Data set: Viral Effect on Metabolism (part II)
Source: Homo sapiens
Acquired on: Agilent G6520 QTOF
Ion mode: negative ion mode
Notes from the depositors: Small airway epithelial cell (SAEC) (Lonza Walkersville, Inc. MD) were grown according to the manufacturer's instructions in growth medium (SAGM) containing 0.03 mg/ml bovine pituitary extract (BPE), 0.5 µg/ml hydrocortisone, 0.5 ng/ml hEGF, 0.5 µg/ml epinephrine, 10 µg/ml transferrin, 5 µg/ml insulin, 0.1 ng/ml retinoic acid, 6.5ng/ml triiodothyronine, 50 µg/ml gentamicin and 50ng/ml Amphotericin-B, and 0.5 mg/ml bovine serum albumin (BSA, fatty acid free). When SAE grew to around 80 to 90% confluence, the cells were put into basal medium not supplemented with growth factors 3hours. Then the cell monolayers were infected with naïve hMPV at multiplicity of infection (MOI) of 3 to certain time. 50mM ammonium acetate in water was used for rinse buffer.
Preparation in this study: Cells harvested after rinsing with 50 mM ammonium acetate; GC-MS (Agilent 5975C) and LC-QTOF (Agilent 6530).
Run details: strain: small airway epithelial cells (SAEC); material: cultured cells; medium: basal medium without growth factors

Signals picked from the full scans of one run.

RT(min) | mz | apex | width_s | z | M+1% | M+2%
15.43 | 174.957 | 2.1e3 | 49 | - | - | -
15.43 | 448.270 | 1.9e3 | 195 | - | - | -
15.43 | 591.334 | 1.7e3 | 25 | - | - | -
15.43 | 130.051 | 1.1e3 | 8 | - | - | -
15.43 | 497.277 | 1.1e3 | 29 | - | - | -
15.43 | 265.147 | 1.1e3 | 22 | - | - | -
15.43 | 210.032 | 1.1e3 | 6 | - | - | -
15.45 | 445.283 | 1.5e3 | 32 | - | - | -
15.45 | 304.172 | 1.5e3 | 6 | - | - | -
15.45 | 173.039 | 1.2e3 | 12 | - | - | -
15.45 | 415.276 | 1.0e3 | 5 | - | - | -
15.47 | 272.152 | 1.7e3 | 15 | - | - | -
15.47 | 663.354 | 1.4e3 | 25 | - | - | -
15.47 | 276.222 | 1.3e3 | 96 | - | - | -
15.47 | 430.247 | 1.2e3 | 58 | - | - | -
15.48 | 419.268 | 1.4e3 | 11 | - | - | -
15.48 | 381.099 | 1.1e3 | 10 | - | - | -
15.50 | 474.283 | 1.4e3 | 29 | - | - | -
15.52 | 450.307 | 1.7e3 | 10 | - | - | -
15.52 | 255.027 | 1.7e3 | 27 | - | - | -
15.52 | 173.080 | 1.6e3 | 12 | - | - | -
15.52 | 325.174 | 1.5e3 | 14 | - | - | -
15.52 | 211.060 | 1.2e3 | 13 | - | - | -
15.52 | 194.985 | 1.2e3 | 16 | - | - | -
15.52 | 477.326 | 1.1e3 | 25 | - | - | -
15.52 | 199.170 | 1.1e3 | 90 | - | - | -
15.52 | 420.258 | 1.1e3 | 16 | - | - | -
15.52 | 114.926 | 1.0e3 | 46 | - | - | -
15.53 | 613.140 | 2.6e3 | 9 | - | - | -
15.53 | 304.169 | 1.5e3 | 47 | - | - | -
15.53 | 460.306 | 1.5e3 | 10 | - | - | -
15.53 | 176.982 | 1.1e3 | 43 | - | - | -
15.55 | 129.020 | 3.0e3 | 9 | - | - | -
15.55 | 187.097 | 2.4e3 | 13 | - | - | -
15.57 | 263.037 | 1.4e3 | 12 | - | - | -
15.57 | 300.048 | 1.4e3 | 16 | - | - | -
15.57 | 436.278 | 1.1e3 | 9 | - | - | -
15.60 | 117.017 | 3.0e3 | 9 | - | - | -
15.60 | 205.054 | 1.4e3 | 38 | - | - | -
15.62 | 152.046 | 2.2e3 | 10 | - | - | -
15.62 | 176.979 | 1.1e3 | 6 | - | - | -
15.65 | 71.015 | 3.1e3 | 11 | - | - | -
15.65 | 375.179 | 1.3e3 | 22 | - | - | -
15.65 | 236.989 | 1.3e3 | 11 | - | - | -
15.67 | 190.015 | 1.4e3 | 10 | - | - | -
15.67 | 115.076 | 1.1e3 | 71 | - | - | -
15.67 | 211.999 | 1.0e3 | 11 | - | - | -
15.68 | 418.252 | 1.2e3 | 37 | - | - | -
15.68 | 68.051 | 1.0e3 | 9 | - | - | -
15.70 | 517.280 | 1.3e3 | 31 | - | - | -
15.70 | 351.095 | 1.1e3 | 10 | - | - | -
15.72 | 134.973 | 1.6e3 | 28 | - | - | -
15.72 | 210.916 | 1.3e3 | 47 | - | - | -
15.72 | 156.952 | 1.2e3 | 9 | - | - | -
15.72 | 330.989 | 1.1e3 | 8 | - | - | -
15.72 | 409.279 | 1.0e3 | 13 | - | - | -
15.75 | 432.265 | 1.9e3 | 72 | - | - | -
15.75 | 514.300 | 1.7e3 | 10 | - | - | -
15.75 | 515.287 | 1.4e3 | 22 | - | - | -
15.75 | 477.330 | 1.1e3 | 11 | - | - | -
15.77 | 487.282 | 2.0e3 | 14 | - | - | -
15.77 | 644.028 | 1.6e3 | 12 | - | - | -
15.77 | 297.202 | 1.3e3 | 35 | - | - | -
15.77 | 339.033 | 1.2e3 | 6 | - | - | -
15.78 | 488.276 | 1.3e3 | 17 | - | - | -
15.78 | 471.267 | 1.2e3 | 23 | - | - | -
15.78 | 460.305 | 1.2e3 | 34 | - | - | -
15.78 | 271.079 | 1.0e3 | 19 | - | - | -
15.80 | 271.083 | 1.4e3 | 13 | - | - | -
15.80 | 302.534 | 1.1e3 | 10 | - | - | -
15.82 | 780.028 | 1.1e3 | 407 | - | - | -
15.82 | 345.086 | 1.1e3 | 6 | - | - | -
15.83 | 174.954 | 3.0e3 | 23 | - | - | -
15.83 | 138.979 | 2.3e3 | 19 | - | - | -
15.83 | 193.982 | 1.4e3 | 10 | - | - | -
15.83 | 474.284 | 1.4e3 | 10 | - | - | -
15.83 | 145.014 | 1.1e3 | 6 | - | - | -
15.83 | 318.147 | 1.1e3 | 19 | - | - | -
15.83 | 267.045 | 1.0e3 | 9 | - | - | -
15.85 | 330.982 | 1.1e3 | 10 | - | - | -
15.87 | 264.040 | 2.1e3 | 11 | - | - | -
15.87 | 156.945 | 2.0e3 | 12 | - | - | -
15.87 | 366.992 | 1.4e3 | 10 | - | - | -
15.87 | 337.232 | 1.1e3 | 47 | - | - | -
15.88 | 305.044 | 1.4e3 | 14 | - | - | -
15.88 | 176.931 | 1.3e3 | 48 | - | - | -
15.88 | 291.032 | 1.2e3 | 9 | - | - | -
15.88 | 234.918 | 1.1e3 | 7 | - | - | -
15.88 | 419.272 | 1.1e3 | 7 | - | - | -
15.88 | 273.019 | 1.1e3 | 17 | - | - | -
15.90 | 78.959 | 2.8e3 | 11 | - | - | -
15.90 | 603.003 | 2.1e3 | 12 | 1 | 19 | -
15.90 | 535.036 | 2.1e3 | 12 | - | - | -
15.90 | 405.030 | 1.5e3 | 14 | - | - | -
15.90 | 333.042 | 1.4e3 | 7 | - | - | -
15.90 | 609.358 | 1.4e3 | 8 | - | - | -
15.90 | 565.310 | 1.3e3 | 5 | - | - | -
15.90 | 158.927 | 1.3e3 | 7 | - | - | -
15.90 | 200.952 | 1.1e3 | 12 | - | - | -
15.92 | 171.066 | 2.5e3 | 12 | - | - | -
15.92 | 505.262 | 1.0e3 | 13 | - | - | -
15.93 | 176.981 | 1.3e3 | 52 | - | - | -
15.93 | 280.984 | 1.1e3 | 36 | - | - | -
15.93 | 127.076 | 1.1e3 | 10 | - | - | -
15.93 | 198.910 | 1.0e3 | 6 | - | - | -
15.95 | 134.918 | 1.9e3 | 8 | - | - | -
15.95 | 263.039 | 1.4e3 | 18 | - | - | -
15.95 | 238.975 | 1.1e3 | 10 | - | - | -
15.97 | 450.307 | 1.7e3 | 6 | - | - | -
15.97 | 198.952 | 1.2e3 | 12 | - | - | -
15.97 | 625.394 | 1.1e3 | 30 | - | - | -
15.98 | 118.943 | 3.0e3 | 9 | - | - | -
15.98 | 288.950 | 2.0e3 | 8 | - | - | -
15.98 | 186.986 | 1.0e3 | 9 | - | - | -
16.00 | 133.009 | 1.8e3 | 5 | - | - | -
16.00 | 330.986 | 1.5e3 | 9 | - | - | -
16.00 | 255.026 | 1.4e3 | 55 | - | - | -
16.00 | 514.299 | 1.3e3 | 10 | - | - | -
16.00 | 261.128 | 1.2e3 | 36 | - | - | -
16.00 | 665.119 | 1.0e3 | 13 | - | - | -
16.02 | 344.027 | 1.9e3 | 8 | - | - | -
16.02 | 271.084 | 1.3e3 | 10 | - | - | -
16.02 | 270.938 | 1.2e3 | 12 | - | - | -
16.02 | 565.319 | 1.1e3 | 10 | - | - | -
16.03 | 487.279 | 1.5e3 | 21 | - | - | -
16.03 | 156.949 | 1.5e3 | 12 | - | - | -
16.03 | 447.062 | 1.2e3 | 12 | - | - | -
16.03 | 188.975 | 1.2e3 | 6 | - | - | -
16.05 | 297.204 | 1.2e3 | 10 | - | - | -
16.07 | 365.231 | 1.9e3 | 42 | - | - | -
16.07 | 445.285 | 1.2e3 | 14 | - | - | -
16.07 | 477.324 | 1.1e3 | 10 | - | - | -
16.08 | 423.280 | 1.5e3 | 10 | - | - | -
16.08 | 417.271 | 1.3e3 | 54 | - | - | -
16.08 | 474.277 | 1.2e3 | 25 | - | - | -
16.10 | 253.072 | 1.6e3 | 40 | - | - | -
16.10 | 430.248 | 1.2e3 | 85 | - | - | -
16.12 | 230.993 | 1.2e3 | 24 | - | - | -
16.15 | 445.292 | 1.3e3 | 19 | - | - | -
16.15 | 431.274 | 1.0e3 | 43 | - | - | -
16.17 | 345.008 | 1.8e3 | 15 | - | - | -
16.17 | 337.235 | 1.0e3 | 24 | - | - | -
16.18 | 390.018 | 2.0e3 | 10 | - | - | -
16.22 | 405.998 | 1.7e3 | 11 | - | - | -
16.22 | 424.032 | 1.7e3 | 11 | - | - | -
16.23 | 715.100 | 1.7e3 | 8 | - | - | -
16.23 | 210.999 | 1.7e3 | 7 | - | - | -
16.27 | 550.034 | 1.3e3 | 9 | - | - | -
16.28 | 512.081 | 2.6e3 | 9 | 1 | 32 | -
16.30 | 534.063 | 2.5e3 | 11 | - | - | -
16.30 | 263.035 | 1.3e3 | 14 | - | - | -
16.33 | 226.993 | 1.6e3 | 15 | - | - | -
16.37 | 242.967 | 1.9e3 | 17 | - | - | -
16.38 | 78.043 | 3.0e3 | 16 | - | - | -
16.38 | 132.995 | 1.3e3 | 18 | - | - | -
16.38 | 409.279 | 1.3e3 | 33 | - | - | -
16.47 | 423.276 | 1.4e3 | 32 | - | - | -
16.47 | 477.329 | 1.2e3 | 49 | - | - | -
16.47 | 490.295 | 1.0e3 | 25 | - | - | -
16.48 | 409.278 | 1.3e3 | 69 | - | - | -
16.48 | 419.271 | 1.3e3 | 12 | - | - | -
16.48 | 230.988 | 1.3e3 | 8 | - | - | -
16.50 | 249.017 | 2.9e3 | 31 | - | - | -
16.50 | 588.072 | 2.4e3 | 11 | 1 | 27 | -
16.50 | 220.888 | 1.3e3 | 32 | - | - | -
16.53 | 445.287 | 1.3e3 | 65 | - | - | -
16.53 | 460.310 | 1.0e3 | 21 | - | - | -
16.55 | 263.039 | 1.1e3 | 10 | - | - | -
16.57 | 604.068 | 2.8e3 | 11 | 1 | 28 | -
16.57 | 621.356 | 1.3e3 | 87 | - | - | -
16.57 | 130.993 | 1.3e3 | 41 | - | - | -
16.58 | 156.950 | 1.5e3 | 29 | - | - | -
16.58 | 215.035 | 1.2e3 | 58 | - | - | -
16.58 | 418.252 | 1.1e3 | 36 | - | - | -
16.58 | 404.233 | 1.1e3 | 29 | - | - | -
16.60 | 297.201 | 1.3e3 | 40 | - | - | -
16.60 | 176.982 | 1.2e3 | 9 | - | - | -
16.60 | 419.267 | 1.2e3 | 9 | - | - | -
16.60 | 199.170 | 1.1e3 | 71 | - | - | -
16.68 | 280.983 | 1.1e3 | 54 | - | - | -
16.70 | 531.272 | 2.1e3 | 25 | - | - | -
16.70 | 271.082 | 1.2e3 | 47 | - | - | -
16.70 | 255.024 | 1.2e3 | 23 | - | - | -
16.70 | 96.970 | 1.2e3 | 16 | - | - | -
16.70 | 196.992 | 1.1e3 | 14 | - | - | -
16.70 | 235.179 | 1.1e3 | 10 | - | - | -
16.72 | 118.952 | 2.0e3 | 18 | - | - | -
16.73 | 78.960 | 2.8e3 | 17 | - | - | -
16.73 | 505.259 | 1.5e3 | 11 | - | - | -
16.73 | 330.987 | 1.1e3 | 30 | - | - | -
16.73 | 549.283 | 1.0e3 | 7 | - | - | -
16.75 | 196.929 | 1.5e3 | 13 | - | - | -
16.75 | 295.001 | 1.4e3 | 20 | - | - | -
16.77 | 234.915 | 1.5e3 | 21 | - | - | -
16.77 | 216.926 | 1.2e3 | 13 | - | - | -
16.77 | 305.055 | 1.2e3 | 6 | - | - | -
16.78 | 291.031 | 2.3e3 | 20 | - | - | -
16.78 | 423.273 | 1.4e3 | 8 | - | - | -
16.80 | 181.009 | 2.2e3 | 9 | - | - | -
16.80 | 649.096 | 1.1e3 | 16 | - | - | -
16.80 | 419.272 | 1.1e3 | 8 | - | - | -
16.82 | 391.250 | 1.9e3 | 196 | - | - | -
16.82 | 505.264 | 1.6e3 | 6 | - | - | -
16.82 | 339.035 | 1.3e3 | 11 | - | - | -
16.82 | 237.093 | 1.1e3 | 15 | - | - | -
16.82 | 327.024 | 1.1e3 | 21 | - | - | -
16.82 | 445.293 | 1.1e3 | 9 | - | - | -
16.83 | 633.127 | 2.3e3 | 13 | 1 | 29 | 15
16.83 | 220.891 | 1.1e3 | 13 | - | - | -
16.83 | 565.323 | 1.1e3 | 67 | - | - | -
16.85 | 305.062 | 1.8e3 | 7 | - | - | -
16.85 | 475.296 | 1.2e3 | 9 | - | - | -
16.87 | 317.058 | 2.9e3 | 12 | - | - | -
16.88 | 460.307 | 1.1e3 | 30 | - | - | -
16.90 | 271.029 | 1.0e3 | 5 | - | - | -
16.92 | 237.090 | 1.6e3 | 27 | - | - | -
16.92 | 404.231 | 1.2e3 | 26 | - | - | -
16.92 | 176.933 | 1.2e3 | 18 | - | - | -
16.92 | 234.919 | 1.1e3 | 10 | - | - | -
16.92 | 281.249 | 1.1e3 | 36 | - | - | -
16.93 | 461.289 | 2.2e3 | 81 | - | - | -
16.95 | 249.021 | 2.7e3 | 79 | - | - | -
16.97 | 474.285 | 1.3e3 | 26 | - | - | -
17.07 | 271.021 | 1.1e3 | 11 | - | - | -
17.07 | 415.281 | 1.1e3 | 14 | - | - | -
17.08 | 263.037 | 1.3e3 | 44 | - | - | -
17.10 | 384.032 | 3.1e3 | 10 | - | - | -
17.10 | 450.313 | 2.1e3 | 55 | - | - | -
17.12 | 230.991 | 1.3e3 | 9 | - | - | -
17.13 | 253.072 | 1.7e3 | 41 | - | - | -
17.13 | 156.948 | 1.7e3 | 26 | - | - | -
17.13 | 116.071 | 1.4e3 | 24 | - | - | -
17.13 | 400.006 | 1.3e3 | 12 | - | - | -
17.13 | 255.026 | 1.3e3 | 18 | - | - | -
17.13 | 406.247 | 1.1e3 | 39 | - | - | -
17.15 | 132.997 | 1.5e3 | 42 | - | - | -
17.15 | 180.996 | 1.3e3 | 42 | - | - | -
17.15 | 205.051 | 1.1e3 | 6 | - | - | -
17.17 | 220.888 | 1.2e3 | 101 | - | - | -
17.17 | 325.018 | 1.2e3 | 41 | - | - | -
17.17 | 418.251 | 1.2e3 | 22 | - | - | -
17.18 | 365.229 | 1.9e3 | 35 | - | - | -
17.18 | 474.284 | 1.3e3 | 8 | - | - | -
17.18 | 116.928 | 1.1e3 | 16 | - | - | -
17.22 | 271.081 | 1.3e3 | 48 | - | - | -
17.23 | 253.070 | 1.6e3 | 16 | - | - | -
17.23 | 176.929 | 1.3e3 | 40 | - | - | -
17.27 | 489.281 | 2.1e3 | 69 | - | - | -
17.27 | 463.288 | 2.0e3 | 9 | - | - | -
17.27 | 230.995 | 1.0e3 | 9 | - | - | -
17.28 | 565.322 | 1.3e3 | 35 | - | - | -
17.28 | 198.956 | 1.0e3 | 22 | - | - | -
17.30 | 432.266 | 1.8e3 | 92 | - | - | -
17.30 | 419.269 | 1.4e3 | 43 | - | - | -
17.30 | 271.025 | 1.3e3 | 15 | - | - | -
17.30 | 621.355 | 1.1e3 | 61 | 1 | 50 | -
17.30 | 515.290 | 1.1e3 | 33 | - | - | -
17.32 | 499.281 | 1.2e3 | 41 | - | - | -
17.37 | 477.329 | 1.5e3 | 35 | - | - | -
17.37 | 1041.040 | 1.3e3 | 99 | - | - | -
17.37 | 418.255 | 1.1e3 | 21 | - | - | -
17.38 | 209.069 | 2.1e3 | 161 | - | - | -
17.38 | 365.231 | 1.8e3 | 19 | - | - | -
17.38 | 253.217 | 1.4e3 | 152 | - | - | -
17.38 | 495.274 | 1.1e3 | 11 | - | - | -
17.40 | 517.281 | 1.2e3 | 50 | - | - | -
17.40 | 404.229 | 1.1e3 | 20 | - | - | -
17.42 | 205.054 | 1.3e3 | 22 | - | - | -
17.42 | 514.296 | 1.2e3 | 39 | - | - | -
17.42 | 485.259 | 1.1e3 | 15 | - | - | -
17.43 | 196.998 | 1.5e3 | 10 | - | - | -
17.43 | 292.889 | 1.1e3 | 11 | - | - | -
17.45 | 423.281 | 1.7e3 | 10 | - | - | -
17.48 | 132.998 | 1.4e3 | 59 | - | - | -
17.48 | 176.981 | 1.4e3 | 60 | - | - | -
17.48 | 625.396 | 1.1e3 | 146 | - | - | -
17.48 | 234.922 | 1.1e3 | 38 | - | - | -
17.50 | 445.285 | 1.4e3 | 12 | - | - | -
17.50 | 418.248 | 1.3e3 | 27 | - | - | -
17.50 | 499.274 | 1.3e3 | 12 | - | - | -
17.50 | 511.295 | 1.1e3 | 17 | - | - | -
17.52 | 227.201 | 1.8e3 | 94 | - | - | -
17.52 | 192.901 | 1.1e3 | 12 | - | - | -
17.52 | 600.380 | 1.1e3 | 19 | - | - | -
17.53 | 275.106 | 1.7e3 | 223 | - | - | -
17.53 | 304.079 | 1.5e3 | 13 | - | - | -
17.53 | 592.330 | 1.1e3 | 98 | - | - | -
17.53 | 635.357 | 1.1e3 | 15 | - | - | -
17.55 | 608.382 | 1.3e3 | 337 | - | - | -
17.55 | 431.274 | 1.2e3 | 21 | - | - | -
17.55 | 490.299 | 1.1e3 | 41 | - | - | -
17.55 | 415.281 | 1.0e3 | 10 | - | - | -
17.58 | 205.053 | 1.4e3 | 81 | - | - | -
17.60 | 271.028 | 1.6e3 | 22 | - | - | -
17.62 | 375.180 | 1.4e3 | 48 | - | - | -
17.63 | 188.939 | 2.0e3 | 121 | - | - | -
17.63 | 423.280 | 1.6e3 | 8 | - | - | -
17.65 | 186.991 | 1.4e3 | 22 | - | - | -
17.65 | 755.457 | 1.2e3 | 115 | - | - | -
17.65 | 436.281 | 1.1e3 | 17 | - | - | -
17.67 | 220.065 | 1.3e3 | 103 | - | - | -
17.67 | 291.101 | 1.1e3 | 23 | - | - | -
17.67 | 261.127 | 1.0e3 | 100 | - | - | -
17.68 | 583.352 | 1.6e3 | 23 | - | - | -
17.68 | 495.276 | 1.0e3 | 73 | - | - | -
17.70 | 255.024 | 1.3e3 | 47 | - | - | -
17.72 | 445.289 | 1.3e3 | 27 | - | - | -
17.73 | 330.987 | 1.2e3 | 12 | - | - | -
17.73 | 515.290 | 1.2e3 | 18 | - | - | -
17.75 | 514.301 | 1.4e3 | 34 | - | - | -
17.75 | 186.987 | 1.1e3 | 8 | - | - | -
17.77 | 202.054 | 1.7e3 | 168 | - | - | -
17.77 | 275.017 | 1.3e3 | 12 | - | - | -
17.82 | 422.087 | 2.2e3 | 13 | 1 | 26 | -
17.82 | 463.290 | 2.1e3 | 31 | - | - | -
17.82 | 436.287 | 1.1e3 | 21 | - | - | -
17.82 | 134.036 | 1.1e3 | 11 | - | - | -
17.83 | 271.024 | 1.6e3 | 21 | - | - | -
17.83 | 499.276 | 1.1e3 | 15 | - | - | -
17.83 | 230.993 | 1.0e3 | 7 | - | - | -
17.85 | 196.036 | 1.2e3 | 11 | - | - | -
17.87 | 179.029 | 1.3e3 | 7 | - | - | -
17.87 | 219.019 | 1.1e3 | 11 | - | - | -
17.87 | 301.013 | 1.1e3 | 10 | - | - | -
17.88 | 414.252 | 1.5e3 | 155 | - | - | -
17.88 | 111.009 | 1.3e3 | 14 | - | - | -
17.92 | 272.001 | 2.0e3 | 10 | - | - | -
17.93 | 417.270 | 1.4e3 | 219 | - | - | -
17.93 | 431.277 | 1.2e3 | 6 | - | - | -
17.95 | 461.288 | 2.2e3 | 118 | - | - | -
17.95 | 365.230 | 2.0e3 | 41 | - | - | -
17.95 | 186.992 | 1.3e3 | 14 | - | - | -
17.95 | 312.987 | 1.1e3 | 41 | - | - | -
17.97 | 402.996 | 1.7e3 | 10 | - | - | -
17.97 | 330.998 | 1.1e3 | 12 | - | - | -
17.98 | 601.010 | 1.7e3 | 11 | - | - | -
17.98 | 271.079 | 1.1e3 | 22 | - | - | -
18.00 | 599.378 | 2.3e3 | 515 | - | - | -
18.00 | 601.005 | 1.9e3 | 11 | - | - | -
18.00 | 262.074 | 1.3e3 | 100 | - | - | -
18.02 | 487.280 | 1.9e3 | 163 | - | - | -
18.02 | 274.053 | 1.2e3 | 37 | - | - | -
18.02 | 192.904 | 1.2e3 | 52 | - | - | -
18.02 | 485.263 | 1.0e3 | 9 | - | - | -
18.03 | 337.235 | 1.1e3 | 34 | - | - | -
18.05 | 463.292 | 2.1e3 | 34 | - | - | -
18.05 | 297.202 | 1.6e3 | 105 | - | - | -
18.05 | 475.300 | 1.6e3 | 210 | - | - | -
18.07 | 474.282 | 1.4e3 | 94 | - | - | -
18.08 | 176.930 | 1.5e3 | 57 | - | - | -
18.08 | 474.277 | 1.2e3 | 9 | - | - | -
18.10 | 253.069 | 1.8e3 | 36 | - | - | -
18.10 | 359.200 | 1.4e3 | 228 | - | - | -
18.12 | 365.230 | 2.1e3 | 77 | - | - | -
18.15 | 591.335 | 1.7e3 | 317 | - | - | -
18.15 | 134.972 | 1.6e3 | 102 | - | - | -
18.15 | 432.263 | 1.6e3 | 14 | - | - | -
18.15 | 418.253 | 1.3e3 | 20 | - | - | -
18.15 | 129.020 | 1.3e3 | 12 | - | - | -
18.15 | 445.291 | 1.1e3 | 10 | - | - | -
18.17 | 184.985 | 2.2e3 | 12 | - | - | -
18.17 | 477.328 | 1.4e3 | 29 | - | - | -
18.18 | 423.275 | 1.8e3 | 120 | - | - | -
18.20 | 450.313 | 2.4e3 | 119 | - | - | -
18.20 | 255.023 | 1.3e3 | 15 | - | - | -
18.20 | 419.267 | 1.2e3 | 36 | - | - | -
18.20 | 261.125 | 1.1e3 | 20 | - | - | -
18.23 | 406.248 | 1.0e3 | 149 | - | - | -
18.25 | 409.276 | 1.3e3 | 10 | - | - | -
18.25 | 375.178 | 1.2e3 | 29 | - | - | -
18.25 | 445.284 | 1.2e3 | 38 | - | - | -
18.27 | 198.955 | 1.2e3 | 28 | - | - | -
18.27 | 436.281 | 1.1e3 | 22 | - | - | -
18.28 | 291.214 | 1.5e3 | 47 | - | - | -
18.28 | 263.037 | 1.3e3 | 44 | - | - | -
18.28 | 291.100 | 1.3e3 | 26 | - | - | -
18.30 | 249.020 | 2.6e3 | 16 | - | - | -
18.30 | 583.345 | 1.7e3 | 144 | 1 | 41 | -
18.30 | 188.941 | 1.2e3 | 9 | - | - | -
18.32 | 171.139 | 1.5e3 | 62 | - | - | -
18.32 | 318.147 | 1.1e3 | 130 | - | - | -
18.32 | 312.989 | 1.0e3 | 30 | - | - | -
18.35 | 415.278 | 1.2e3 | 49 | - | - | -
18.35 | 184.988 | 1.1e3 | 8 | - | - | -
18.37 | 365.234 | 1.7e3 | 8 | - | - | -
18.37 | 624.406 | 1.6e3 | 306 | - | - | -
18.37 | 420.262 | 1.0e3 | 27 | - | - | -
18.38 | 430.245 | 1.4e3 | 40 | - | - | -
18.38 | 237.092 | 1.1e3 | 17 | - | - | -
18.40 | 276.222 | 2.3e3 | 123 | - | - | -
18.40 | 755.456 | 1.1e3 | 111 | - | - | -
18.42 | 515.281 | 1.1e3 | 20 | - | - | -
18.43 | 477.330 | 1.3e3 | 9 | - | - | -
18.43 | 983.994 | 1.3e3 | 35 | - | - | -
18.45 | 186.985 | 1.2e3 | 10 | - | - | -
18.45 | 255.027 | 1.1e3 | 13 | - | - | -
18.48 | 271.026 | 1.7e3 | 14 | - | - | -
18.48 | 227.202 | 1.5e3 | 103 | - | - | -
18.52 | 287.221 | 1.2e3 | 11 | - | - | -
18.53 | 249.024 | 2.5e3 | 16 | - | - | -
